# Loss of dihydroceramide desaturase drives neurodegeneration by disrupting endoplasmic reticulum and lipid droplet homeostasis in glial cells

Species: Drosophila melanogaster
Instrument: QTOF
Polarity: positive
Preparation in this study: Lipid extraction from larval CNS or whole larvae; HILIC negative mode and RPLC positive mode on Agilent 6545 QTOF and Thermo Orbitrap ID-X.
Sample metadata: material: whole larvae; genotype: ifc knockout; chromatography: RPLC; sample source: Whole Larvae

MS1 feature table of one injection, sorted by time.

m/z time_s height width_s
265.112 80 6.1e3 3
400.197 80 6.0e3 3
102.091 80 5.4e3 5
686.097 80 5.0e3 2
432.223 80 4.8e3 2
114.102 80 4.5e3 3
625.135 80 4.1e3 2
626.144 80 4.0e3 2
116.106 80 3.0e3 3
298.993 80 2.7e3 4
282.037 80 2.4e3 2
144.047 80 2.0e3 5
603.152 80 1.7e3 2
245.161 80 1.1e4 6
103.039 80 8.2e3 4
331.148 80 7.9e3 2
648.126 80 7.1e3 2
230.186 80 6.7e3 3
543.132 80 6.2e3 6
164.126 80 5.7e3 4
300.003 80 4.3e3 3
647.117 80 3.8e3 2
221.019 80 3.2e3 2
564.145 80 2.9e3 4
1154.497 80 2.8e3 3
231.145 80 2.5e3 7
380.166 80 2.4e3 2
352.124 80 2.3e3 3
304.100 80 2.1e3 3
392.034 80 1.8e3 4
708.079 80 1.4e3 2
173.139 81 1.0e4 7
296.066 81 8.7e3 8
305.001 81 8.7e3 3
239.111 81 7.8e3 3
219.083 81 7.0e3 3
145.049 81 5.7e3 12
539.217 81 4.6e3 2
321.985 81 4.5e3 4
559.101 81 4.5e3 3
327.993 81 4.0e3 3
707.222 81 4.0e3 5
290.084 81 3.9e3 4
88.076 81 2.9e3 6
501.079 81 2.6e3 4
274.090 81 2.6e3 4
192.075 81 2.4e3 3
179.089 81 2.1e3 3
602.142 81 2.1e3 4
485.064 81 7.6e3 4
260.027 81 6.8e3 4
164.930 81 6.7e3 4
223.032 81 4.1e3 12
352.056 81 3.8e3 3
87.044 81 3.5e3 6
238.967 81 3.4e3 2
374.106 81 3.2e3 4
320.974 81 2.8e3 4
491.051 81 2.3e3 3
90.976 81 2.2e3 3
346.047 81 2.1e3 7
343.967 81 1.8e3 4
507.033 81 1.7e3 4
827.178 81 1.7e3 4
543.022 81 1.7e3 2
266.011 81 1.5e3 2
765.180 82 5.7e3 5
151.048 82 5.2e3 6
224.027 82 5.2e3 11
264.014 82 5.1e3 3
80.947 82 4.9e3 3
142.948 82 4.6e3 4
220.071 82 3.8e3 6
155.042 82 3.2e3 6
232.959 82 3.2e3 4
481.023 82 3.1e3 3
120.965 82 3.1e3 7
374.039 82 2.4e3 4
162.955 82 2.2e3 9
483.020 82 1.9e3 3
387.087 82 1.6e3 4
823.138 82 1.4e3 3
192.027 82 6.5e3 3
101.071 82 6.0e3 9
236.998 82 4.7e3 5
152.032 82 4.4e3 6
192.159 82 4.1e3 13
164.008 82 3.9e3 7
214.006 82 3.7e3 4
496.997 82 3.3e3 4
207.972 82 2.5e3 5
534.147 82 2.4e3 5
498.994 82 2.3e3 4
279.988 82 2.2e3 3
258.980 82 2.0e3 3
82.945 82 1.9e3 3
254.941 82 1.7e3 4
556.953 82 1.5e3 2
180.903 83 6.5e3 4
137.058 83 6.4e3 3
96.921 83 5.0e3 4
501.037 83 4.6e3 6
533.157 83 4.3e3 5
276.001 83 3.6e3 7
185.990 83 3.2e3 6
214.141 83 2.6e3 6
98.918 83 1.9e3 4
512.970 83 1.8e3 4
579.113 83 1.7e3 6
112.895 83 7.7e3 5
449.067 83 7.2e3 7
177.024 83 7.1e3 5
528.105 83 2.8e3 5
229.980 83 2.8e3 5
254.019 83 2.7e3 8
150.013 83 2.1e3 5
617.069 83 1.7e3 5
595.086 83 1.7e3 6
511.174 83 1.6e3 4
368.029 83 1.5e3 6
519.140 83 1.4e3 6
148.061 84 9.7e3 10
203.052 84 6.6e3 6
164.028 84 5.8e3 4
455.011 84 5.3e3 5
114.892 84 4.1e3 4
252.971 84 3.9e3 5
134.019 84 3.4e3 5
347.093 84 3.3e3 4
207.998 84 2.8e3 3
549.129 84 2.7e3 5
196.877 84 2.5e3 5
343.100 84 2.0e3 5
274.954 84 1.8e3 5
158.921 84 1.8e3 6
209.012 84 1.6e3 6
514.968 84 1.5e3 3
201.171 84 1.5e3 9
550.119 84 1.4e3 5
244.011 84 5.5e3 6
781.154 84 3.6e3 5
180.002 84 3.3e3 4
223.945 84 2.5e3 6
506.131 84 1.7e3 7
239.919 84 1.7e3 5
149.992 84 1.6e3 3
244.078 85 6.4e3 6
185.032 85 6.0e3 7
222.988 85 5.5e3 5
178.991 85 2.2e3 3
544.080 85 2.2e3 6
502.151 85 2.2e3 4
568.161 85 2.0e3 3
336.225 85 1.8e3 8
518.124 85 1.7e3 4
259.987 85 1.7e3 9
245.953 85 1.6e3 6
364.137 85 1.5e3 8
176.008 85 1.0e4 4
242.018 85 9.5e3 4
193.004 85 4.8e3 4
140.068 85 3.4e3 7
191.981 85 3.2e3 4
322.056 85 2.5e3 5
465.040 85 2.4e3 4
133.059 85 2.3e3 11
363.069 85 2.0e3 6
432.171 85 1.8e3 5
535.120 85 1.6e3 4
524.198 85 1.6e3 6
194.966 85 1.5e3 3
214.990 85 1.5e3 3
517.011 85 1.4e3 6
156.041 86 8.3e3 5
90.054 86 7.9e3 9
380.127 86 7.5e3 5
200.040 86 7.3e3 8
200.067 86 5.7e3 5
120.064 86 5.3e3 7
138.053 86 4.0e3 4
257.993 86 3.1e3 5
201.963 86 2.8e3 6
230.963 86 2.1e3 4
329.082 86 2.0e3 2
190.049 86 1.6e3 5
219.026 86 1.5e3 5
204.087 86 1.5e3 5
224.955 86 1.4e3 2
144.101 86 8.3e3 19
260.052 86 7.5e3 5
216.014 86 7.0e3 8
70.064 86 6.7e3 9
292.197 86 5.9e3 5
176.065 86 5.5e3 4
213.075 86 5.3e3 5
147.043 86 4.4e3 7
208.980 86 3.6e3 3
227.138 86 2.4e3 10
269.089 86 2.3e3 7
162.050 86 1.9e3 5
273.048 86 1.9e3 7
112.050 86 1.4e3 6
294.152 86 1.4e3 6
192.039 87 4.5e3 5
104.053 87 4.5e3 5
210.049 87 3.0e3 4
231.987 87 2.6e3 9
159.027 87 2.5e3 6
175.000 87 2.3e3 7
345.059 87 2.1e3 5
192.069 87 1.6e3 5
384.151 87 1.5e3 5
131.051 87 7.2e3 10
133.032 87 5.8e3 4
98.060 87 3.2e3 23
149.060 87 2.6e3 2
415.101 87 2.6e3 5
153.138 87 2.5e3 6
142.026 87 2.4e3 9
209.092 87 2.1e3 4
474.217 87 2.1e3 4
88.021 87 2.0e3 4
246.938 87 1.8e3 4
268.106 87 1.4e3 7
77.038 88 7.1e3 9
150.058 88 6.4e3 4
373.136 88 5.3e3 5
399.140 88 3.2e3 8
347.119 88 3.1e3 8
56.049 88 2.6e3 10
144.079 88 2.5e3 4
213.122 88 2.3e3 15
409.182 88 2.2e3 4
93.068 88 2.2e3 13
263.138 88 2.0e3 10
453.209 88 1.6e3 5
348.069 88 1.6e3 10
251.138 88 1.4e3 2
365.155 88 8.8e3 3
305.156 88 5.9e3 4
180.088 88 5.4e3 2
261.059 88 4.6e3 10
107.048 88 4.5e3 7
377.144 88 4.1e3 5
146.059 88 4.0e3 4
105.044 88 3.4e3 5
292.117 88 3.4e3 8
162.997 88 2.9e3 4
425.109 88 2.8e3 9
200.953 88 2.4e3 4
104.069 88 2.3e3 7
159.110 88 2.2e3 6
159.092 88 2.1e3 6
150.976 88 2.1e3 4
184.979 88 1.7e3 3
215.139 88 1.6e3 6
69.069 88 1.6e3 9
263.015 88 1.6e3 6
264.081 88 1.5e3 3
387.154 88 1.5e3 3
72.080 88 1.5e3 6
349.181 88 1.4e3 4
82.052 89 1.0e4 18
300.201 89 7.6e3 8
173.078 89 6.1e3 7
81.044 89 5.3e3 21
148.114 89 4.3e3 11
202.107 89 3.1e3 8
256.175 89 2.7e3 8
216.039 89 2.5e3 9
178.972 89 2.4e3 3
344.227 89 2.2e3 9
79.053 89 2.0e3 5
280.055 89 2.0e3 4
406.129 89 1.9e3 8
166.949 89 1.7e3 3
351.154 89 1.7e3 9
139.051 89 1.6e3 4
267.109 89 1.5e3 5
267.078 89 1.4e3 5
283.174 89 5.4e3 8
135.002 89 4.2e3 3
151.096 89 4.0e3 8
179.067 89 4.0e3 8
189.051 89 2.3e3 5
298.096 89 2.3e3 3
189.132 89 1.9e3 12
346.061 89 1.5e3 5
227.084 89 1.4e3 9
171.149 90 5.7e3 11
89.059 90 4.4e3 8
235.074 90 2.7e3 2
327.193 90 2.7e3 7
245.095 90 2.3e3 7
246.178 90 2.2e3 12
401.147 90 2.0e3 9
80.047 90 1.9e3 2
152.069 90 1.8e3 10
181.025 90 1.7e3 8
283.050 90 1.6e3 8
94.043 90 1.5e3 11
100.021 90 6.4e3 8
149.071 90 5.0e3 2
111.055 90 4.0e3 24
311.161 90 2.1e3 7
391.184 90 1.8e3 3
174.146 90 1.7e3 5
305.063 90 1.5e3 6
150.075 91 2.0e3 9
129.102 91 1.8e3 25
85.098 91 1.5e3 2
599.390 93 7.3e3 4
133.098 93 6.1e3 16
526.361 93 4.7e3 4
347.125 93 1.8e3 5
144.080 93 1.4e3 2
122.096 93 3.5e3 5
377.148 93 3.0e3 3
146.059 93 2.5e3 4
102.092 93 2.1e3 7
351.244 93 1.4e3 4
109.066 93 2.5e3 6
240.151 93 2.0e3 8
358.188 93 1.6e3 5
322.137 93 1.4e3 3
279.137 94 7.1e3 8
391.187 94 2.8e3 4
298.099 94 2.1e3 6
229.102 94 1.6e3 3
297.217 94 1.5e3 4
549.400 94 1.4e3 6
149.074 94 8.9e3 5
233.096 94 6.9e3 6
155.089 94 5.8e3 8
260.187 94 5.6e3 5
209.138 94 3.5e3 4
191.085 94 2.2e3 5
291.121 94 2.0e3 6
229.084 94 1.8e3 6
462.141 94 1.6e3 6
101.074 94 1.6e3 4
342.208 94 1.5e3 4
425.215 94 1.4e3 11
100.075 95 1.0e4 12
882.568 95 5.6e3 6
343.130 95 5.2e3 7
194.147 95 4.9e3 4
266.236 95 3.7e3 6
416.228 95 3.6e3 6
304.212 95 3.1e3 4
679.416 95 2.5e3 6
412.198 95 2.2e3 6
270.191 95 2.2e3 4
438.210 95 2.1e3 6
369.161 95 2.1e3 6
314.217 95 1.8e3 6
243.117 95 1.8e3 6
428.036 95 1.7e3 15
81.069 95 1.6e3 9
247.094 95 1.5e3 5
441.789 95 7.1e3 5
204.066 95 4.8e3 7
138.090 95 4.3e3 7
210.112 95 4.1e3 5
531.463 95 3.7e3 6
253.164 95 2.8e3 6
194.118 95 2.7e3 7
87.044 95 2.4e3 5
380.257 95 2.3e3 5
245.136 95 2.1e3 6
210.170 95 1.8e3 4
280.139 95 1.7e3 5
450.153 95 1.7e3 6
114.127 95 1.6e3 4
201.111 95 1.6e3 7
312.201 95 1.5e3 5
290.269 95 1.5e3 11
281.094 95 1.5e3 5
215.673 95 1.4e3 13
460.140 96 1.0e4 6
444.166 96 5.3e3 5
209.201 96 3.9e3 7
331.205 96 3.6e3 7
115.085 96 3.5e3 15
454.184 96 2.9e3 6
286.202 96 2.3e3 6
418.154 96 1.8e3 5
172.094 96 5.6e3 8
422.184 96 5.6e3 6
213.110 96 2.3e3 3
191.128 96 2.0e3 6
135.102 96 1.5e3 3
1036.599 96 1.4e3 7
288.217 97 8.2e3 7
151.115 97 3.0e3 12
57.033 97 2.9e3 8
532.466 97 1.8e3 6
441.188 98 4.0e3 24
88.076 98 3.4e3 12
198.090 98 2.2e3 8
